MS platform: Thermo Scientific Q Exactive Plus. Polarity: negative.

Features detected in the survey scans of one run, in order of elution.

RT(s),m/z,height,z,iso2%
745,718.4172,5.2e5,1,-
745,696.3967,5.0e5,1,-
745,538.3208,2.3e5,1,-
745,89.9395,1.9e5,-,-
745,733.3259,1.3e5,-,-
745,669.3771,1.3e5,-,-
745,1123.4467,1.2e5,1,-
745,465.3221,1.2e5,-,-
745,257.1762,1.2e5,-,-
745,1167.4734,9.5e4,1,-
745,695.1620,9.3e4,-,-
746,506.0846,5.9e5,-,-
746,727.1881,5.7e5,1,-
746,701.3883,4.7e5,1,-
746,771.2367,4.1e5,1,-
746,528.1055,2.3e5,-,-
746,991.3845,2.3e5,1,-
746,1035.4127,2.1e5,1,-
746,1079.4196,1.5e5,-,-
746,700.1526,1.4e5,-,-
746,511.2739,1.3e5,-,-
746,722.1726,1.3e5,-,-
746,739.1887,1.2e5,-,-
746,557.0818,1.1e5,-,-
747,815.2644,3.7e5,-,-
747,859.3166,3.4e5,-,-
747,947.3562,2.5e5,-,-
747,520.3649,1.9e5,-,-
747,651.1360,1.8e5,1,-
747,783.2374,1.0e5,-,-
747,827.2646,9.3e4,-,-
747,411.2155,9.0e4,-,-
747,513.2895,7.9e5,1,-
747,430.2964,5.4e5,1,-
747,305.1761,4.3e5,1,-
747,351.1817,2.6e5,-,-
747,499.3073,2.5e5,1,-
747,191.1080,2.3e5,-,-
747,402.2861,1.3e5,-,-
747,248.0803,1.3e5,2,-
